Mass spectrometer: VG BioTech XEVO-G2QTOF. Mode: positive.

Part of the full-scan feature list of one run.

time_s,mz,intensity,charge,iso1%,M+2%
218,608.162,7.7e2,1,44,-
219,353.170,8.4e2,-,-,-
219,705.215,6.2e2,1,28,-
220,326.062,7.8e2,-,-,-
220,335.162,6.6e2,-,-,-
220,120.056,3.6e2,-,-,-
220,163.039,7.2e2,-,-,-
220,193.050,5.3e2,-,-,-
220,180.041,4.7e2,-,-,-
220,209.044,7.0e2,-,-,-
220,179.033,4.4e2,-,-,-
221,209.153,6.5e2,-,-,-
221,484.178,4.0e2,-,-,-
221,236.133,3.9e2,-,-,-
221,130.050,3.9e2,-,-,-
221,648.070,3.9e2,-,-,-
221,104.034,7.7e2,-,-,-
221,484.194,3.5e2,-,-,-
222,648.086,4.3e2,-,-,-
222,154.086,6.4e2,-,-,-
222,154.988,3.6e2,-,-,-
222,113.964,3.5e2,-,-,-
222,200.090,5.4e2,-,-,-
222,648.073,4.3e2,-,-,-
222,154.990,4.9e2,-,-,-
223,339.107,4.7e2,-,-,-
223,182.986,5.0e2,-,-,-
223,443.306,3.6e2,-,-,-
223,225.151,3.7e2,-,-,-
224,159.043,4.2e2,-,-,-
224,110.022,3.5e2,-,-,-
224,451.113,3.8e2,-,-,-
225,159.045,4.4e2,-,-,-
225,625.189,5.6e2,-,-,-
225,207.063,7.3e2,-,-,-
225,141.958,3.9e2,-,-,-
225,207.138,4.8e2,-,-,-
225,527.166,3.7e2,-,-,-
226,231.050,5.6e2,-,-,-
226,361.088,4.4e2,-,-,-
226,287.047,4.6e2,-,-,-
226,113.963,4.2e2,-,-,-
226,127.039,7.9e2,-,-,-
226,110.020,3.8e2,-,-,-
226,207.066,6.1e2,1,17,-
226,626.177,4.8e2,-,-,-
226,111.022,3.6e2,-,-,-
227,575.185,4.1e2,-,-,-
227,463.125,6.3e2,1,24,-
227,741.216,8.9e2,1,33,-
227,339.110,4.3e2,-,-,-
227,209.084,3.8e2,-,-,-
228,288.059,3.5e2,-,-,-
228,207.068,6.4e2,-,-,-
228,288.054,3.5e2,-,-,-
228,110.020,3.8e2,-,-,-
228,315.135,6.6e2,-,-,-
228,449.119,4.3e2,-,-,-
228,111.020,3.7e2,-,-,-
228,207.065,8.7e2,-,-,-
229,741.233,3.8e2,-,-,-
229,169.977,8.1e2,1,19,-
229,182.985,5.8e2,-,-,-
229,169.979,5.9e2,-,-,-
230,207.137,9.1e2,-,-,-
230,512.204,4.4e2,-,-,-
230,219.101,7.0e2,-,-,-
230,130.969,6.4e2,-,-,-
231,151.076,7.1e2,-,-,-
231,189.127,5.6e2,1,21,-
231,162.095,9.0e2,1,14,10
231,310.145,5.7e2,-,-,-
232,219.103,5.5e2,-,-,-
232,799.345,1.0e3,1,36,-
233,189.091,4.7e2,-,-,-
233,310.139,5.1e2,-,-,-
233,207.065,4.9e2,-,-,-
233,199.985,3.8e2,-,-,-
233,800.349,3.6e2,-,-,-
233,154.990,5.1e2,-,-,-
233,110.020,4.4e2,-,-,-
233,111.021,5.2e2,-,-,-
234,207.067,4.9e2,-,-,-
234,141.959,3.7e2,-,-,-
234,183.184,6.6e2,-,-,-
234,433.115,5.2e2,-,-,-
234,128.951,7.1e2,-,-,-
235,741.223,4.0e2,1,48,-
235,171.996,3.5e2,-,-,-
235,169.978,9.4e2,-,-,-
235,183.186,4.6e2,-,-,-
236,182.984,5.4e2,-,-,-
236,207.067,3.7e2,-,-,-
236,199.988,3.9e2,-,-,-
236,130.966,8.6e2,-,-,-
236,130.049,3.4e2,-,-,-
237,144.045,3.6e2,-,-,-
237,171.993,3.5e2,-,-,-
237,113.962,3.4e2,-,-,-
238,183.139,4.6e2,-,-,-
238,167.108,4.9e2,-,-,-
238,154.994,3.4e2,-,-,-
238,110.020,4.4e2,-,-,-
239,440.111,4.0e2,-,-,-
239,149.097,7.9e2,-,-,-
239,182.986,5.4e2,1,14,-
239,208.141,7.5e2,-,-,-
239,436.123,5.8e2,-,-,-
239,438.237,4.2e2,-,-,-
239,151.077,6.8e2,-,-,-
239,223.136,4.2e2,-,-,-
239,107.085,4.2e2,-,-,-
239,492.151,8.4e2,-,-,-
239,169.974,5.3e2,-,-,-
239,632.087,4.8e2,-,-,-
239,147.117,8.4e2,-,-,-
240,288.063,5.1e2,-,-,-
240,179.143,4.0e2,-,-,-
240,528.051,3.6e2,-,-,-
240,440.115,7.4e2,-,-,-
240,129.055,6.0e2,-,-,-
240,167.106,7.5e2,-,-,-
240,223.132,4.8e2,-,-,-
240,123.081,4.3e2,-,-,-
240,492.161,4.2e2,-,-,-
241,288.059,4.3e2,-,-,-
241,151.075,4.2e2,-,-,-
241,436.115,4.0e2,-,-,-
241,503.193,5.2e2,-,-,-
241,358.141,5.1e2,1,29,-
241,144.068,3.9e2,-,-,-
241,323.127,3.5e2,-,-,-
241,311.129,6.4e2,-,-,-
241,145.053,9.2e2,-,-,-
242,161.079,7.5e2,-,-,-
242,177.048,7.3e2,-,-,-
242,238.073,4.2e2,-,-,-
242,464.130,4.9e2,-,-,-
242,238.069,4.2e2,-,-,-
242,609.184,6.9e2,-,-,-
243,207.063,5.6e2,-,-,-
243,609.195,4.5e2,-,-,-
243,177.051,4.4e2,-,-,-
243,206.080,7.9e2,-,-,-
243,193.087,4.4e2,-,-,-
244,111.021,4.4e2,-,-,-
244,118.033,3.5e2,-,-,-
244,609.180,4.6e2,-,-,-
244,434.126,3.9e2,-,-,-
244,461.123,5.1e2,-,-,-
244,186.960,5.5e2,-,-,-
244,463.116,4.3e2,-,-,-
244,220.108,3.4e2,-,-,-
245,206.078,9.2e2,-,-,-
245,463.133,4.3e2,-,-,-
245,397.163,4.1e2,-,-,-
245,111.021,4.8e2,-,-,-
245,182.984,5.0e2,-,-,-
245,122.059,4.0e2,-,-,-
245,182.987,5.4e2,-,-,-
246,169.977,8.9e2,-,-,-
246,305.095,4.1e2,-,-,-
246,206.084,4.5e2,-,-,-
246,182.985,6.3e2,-,-,-
246,128.951,5.7e2,-,-,-
246,848.308,4.2e2,-,-,-
247,344.051,3.8e2,-,-,-
247,111.020,3.8e2,-,-,-
247,110.020,5.5e2,-,-,-
247,305.087,5.1e2,-,-,-
247,130.966,6.9e2,-,-,-
247,348.273,4.8e2,-,-,-
247,305.091,9.1e2,-,-,-
248,237.111,7.4e2,-,-,-
248,154.990,7.2e2,-,-,-
248,310.093,5.0e2,-,-,-
248,154.993,4.9e2,-,-,-
248,348.267,3.8e2,-,-,-
248,263.090,4.2e2,-,-,-
248,199.989,3.7e2,-,-,-
248,339.108,5.8e2,-,-,-
249,433.117,4.8e2,-,-,-
249,169.981,4.6e2,-,-,-
249,263.093,4.6e2,-,-,-
249,485.245,6.3e2,-,-,-
249,128.951,6.3e2,-,-,-
249,485.236,7.1e2,-,-,-
250,325.109,7.6e2,-,-,-
250,155.070,7.4e2,-,-,-
250,348.279,3.5e2,-,-,-
250,177.055,4.4e2,-,-,-
250,457.112,5.5e2,-,-,-
250,207.139,4.1e2,-,-,-
251,512.213,8.4e2,-,-,-
251,124.113,5.7e2,-,-,-
252,136.074,3.7e2,-,-,-
252,224.068,6.0e2,-,-,-
252,154.989,4.9e2,-,-,-
252,179.064,6.0e2,-,-,-
252,182.986,5.8e2,-,-,-
253,110.021,4.6e2,-,-,-
253,154.991,4.7e2,-,-,-
253,229.974,3.5e2,-,-,-
253,395.015,4.6e2,-,-,-
253,182.982,4.2e2,-,-,-
253,736.088,3.9e2,-,-,-
253,129.126,3.4e2,-,-,-
253,163.042,5.1e2,-,-,-
253,325.107,8.5e2,-,-,-
253,209.042,5.1e2,-,-,-
253,1076.156,4.4e2,-,-,-
253,517.128,6.2e2,1,49,-
253,355.111,5.6e2,-,-,-
253,513.111,7.7e2,1,27,-
253,226.073,4.0e2,-,-,-
253,392.043,7.6e2,-,-,-
253,1077.174,5.7e2,-,-,-
253,395.006,5.6e2,-,-,-
253,350.013,4.6e2,-,-,-
253,177.052,4.1e2,-,-,-
253,111.023,3.4e2,-,-,-
254,363.071,7.0e2,-,-,-
254,355.123,6.8e2,-,-,-
254,413.016,3.6e2,-,-,-
254,192.043,6.5e2,-,-,-
254,1075.143,5.8e2,-,-,-
254,547.141,4.4e2,-,-,-
254,393.081,3.6e2,-,-,-
254,223.059,6.0e2,-,-,-
254,226.082,5.3e2,-,-,-
254,1076.191,3.8e2,-,-,-
254,209.045,9.8e2,-,-,-
254,1076.170,7.2e2,-,-,-
254,601.071,4.2e2,-,-,-
254,130.065,3.9e2,-,-,-
254,380.050,3.5e2,-,-,-
254,1415.243,9.8e2,1,42,-
254,1021.240,5.1e2,1,29,-
254,317.101,3.7e2,-,-,-
254,148.049,3.7e2,-,-,-
254,1074.149,3.4e2,-,-,-
254,503.116,5.5e2,-,-,-
254,186.958,4.7e2,-,-,-
254,619.075,4.3e2,-,-,-
254,1076.143,3.7e2,-,-,-
254,527.108,6.4e2,-,-,-
255,633.112,7.6e2,1,33,13
255,1021.258,6.2e2,1,24,-
255,681.150,5.8e2,-,-,-
255,358.115,4.9e2,-,-,-
255,531.115,4.4e2,-,-,-
255,192.047,3.6e2,-,-,-
255,324.083,9.3e2,-,-,-
255,392.044,8.6e2,-,-,-
255,680.145,4.9e2,-,-,-
255,545.146,3.4e2,-,-,-
255,179.076,5.3e2,-,-,-
255,736.087,3.7e2,-,-,-
255,649.146,7.3e2,-,-,-
255,545.125,7.0e2,1,33,-
255,679.164,4.0e2,-,-,-
255,324.078,8.2e2,-,-,-
255,680.162,5.2e2,-,-,-
255,317.106,3.9e2,-,-,-
255,363.066,3.8e2,-,-,-
255,619.082,3.5e2,-,-,-
255,469.185,3.4e2,-,-,-
255,231.065,7.6e2,-,-,-
255,545.131,7.6e2,-,-,-
255,503.123,5.1e2,-,-,-
255,335.165,3.7e2,-,-,-
255,332.119,3.8e2,-,-,-
255,1074.173,3.5e2,-,-,-
255,369.098,7.8e2,-,-,-
255,275.057,5.8e2,-,-,-
255,633.123,4.4e2,-,-,-
255,240.096,4.4e2,-,-,-
255,192.040,4.2e2,-,-,-
255,813.171,3.9e2,-,-,-
256,457.104,7.3e2,-,-,-
256,206.057,4.5e2,-,-,-
256,813.144,3.7e2,1,76,-
256,680.154,3.7e2,-,-,-
256,392.042,8.3e2,-,-,-
256,601.059,4.2e2,-,-,-
256,335.171,4.1e2,-,-,-
256,193.050,6.2e2,-,-,-
256,194.059,4.8e2,-,-,-
256,392.038,3.7e2,-,-,-
256,514.109,7.7e2,-,-,-
256,182.986,4.7e2,-,-,-
256,330.114,4.4e2,-,-,-
256,464.215,4.3e2,-,-,-
256,154.989,4.3e2,-,-,-
256,350.005,5.0e2,-,-,-
256,240.092,3.5e2,-,-,-
256,355.068,3.8e2,-,-,-
256,679.162,6.8e2,-,-,-
256,229.977,6.8e2,-,-,-
257,518.137,6.4e2,-,-,-
257,384.116,5.9e2,-,-,-
257,179.066,4.1e2,-,-,-
257,351.093,3.5e2,-,-,-
257,240.100,3.4e2,-,-,-
257,649.133,9.8e2,1,24,-
257,934.285,4.4e2,-,-,-
257,392.043,3.6e2,-,-,-
257,297.064,3.5e2,-,-,-
257,231.974,3.4e2,-,-,-
257,395.008,7.4e2,1,41,-
257,734.088,4.1e2,-,-,-
257,735.095,7.7e2,-,-,-
257,391.075,4.7e2,-,-,-
257,336.164,3.4e2,-,-,-
258,229.981,4.8e2,-,-,-
258,934.311,4.3e2,-,-,-
258,130.050,4.2e2,-,-,-
258,207.136,3.6e2,-,-,-
258,207.139,6.6e2,-,-,-
258,650.140,3.7e2,-,-,-
258,363.068,7.6e2,-,-,-
258,736.081,4.2e2,-,-,-
258,209.040,3.5e2,-,-,-
258,391.066,5.0e2,-,-,-
258,297.060,4.5e2,-,-,-
258,679.154,6.4e2,-,-,-
258,470.185,5.0e2,-,-,-
258,518.138,6.7e2,-,-,-
259,436.030,8.6e2,-,-,-
259,154.991,4.9e2,-,-,-
259,934.294,4.2e2,-,-,-
259,192.041,3.4e2,-,-,-
259,395.004,7.4e2,-,-,-
259,380.045,4.8e2,-,-,-
259,207.135,4.3e2,-,-,-
259,353.171,7.4e2,-,-,-
259,275.054,4.2e2,-,-,-
259,545.125,4.2e2,-,-,-
259,736.090,4.3e2,1,72,-
259,229.980,3.8e2,-,-,-
259,435.021,8.9e2,-,-,-
259,436.020,5.2e2,-,-,-
260,182.982,4.1e2,-,-,-
260,128.953,4.0e2,-,-,-
260,229.975,4.2e2,-,-,-
260,341.080,7.5e2,-,-,-
260,514.116,4.8e2,-,-,-
260,171.996,3.4e2,-,-,-
260,358.109,8.0e2,-,-,-
260,225.079,5.1e2,-,-,-
261,186.957,8.4e2,-,-,-
261,514.107,6.1e2,-,-,-
261,335.163,7.4e2,-,-,-
261,169.981,6.7e2,-,-,-
261,545.132,3.6e2,-,-,-
261,325.104,3.4e2,-,-,-
261,331.118,6.8e2,-,-,-
261,435.034,4.1e2,-,-,-
261,154.990,4.8e2,-,-,-
261,335.156,3.9e2,-,-,-
262,130.966,6.3e2,-,-,-
262,207.138,3.8e2,-,-,-
262,186.959,9.9e2,-,-,-
262,110.020,4.5e2,-,-,-
262,182.985,5.5e2,-,-,-
262,111.021,4.5e2,-,-,-
262,518.135,3.7e2,-,-,-
262,169.977,5.8e2,-,-,-
262,339.076,5.5e2,-,-,-
263,401.162,9.0e2,-,-,-
263,209.155,3.8e2,-,-,-
263,179.038,4.0e2,-,-,-
263,340.085,6.3e2,-,-,-
263,355.119,4.5e2,-,-,-
263,265.107,3.6e2,-,-,-
263,517.132,7.6e2,-,-,-
263,154.990,5.6e2,-,-,-
263,649.132,5.1e2,-,-,-
263,180.032,4.7e2,-,-,-
264,119.052,6.5e2,-,-,-
264,182.985,5.1e2,-,-,-
264,513.105,1.0e3,-,-,-
264,205.086,4.8e2,-,-,-
264,109.101,6.0e2,-,-,-
264,331.120,5.5e2,-,-,-
264,340.073,5.3e2,-,-,-
264,191.033,6.0e2,-,-,-
265,513.102,7.8e2,-,-,-
265,111.020,4.2e2,-,-,-
265,128.951,7.3e2,-,-,-
265,317.147,3.8e2,-,-,-
265,517.125,3.5e2,-,-,-
265,383.116,6.8e2,-,-,-
265,130.967,6.4e2,-,-,-
265,517.146,4.9e2,-,-,-
265,178.041,4.8e2,-,-,-
265,111.020,5.2e2,-,-,-
265,208.066,4.4e2,-,-,-
265,231.054,3.9e2,-,-,-
266,191.034,6.1e2,-,-,-
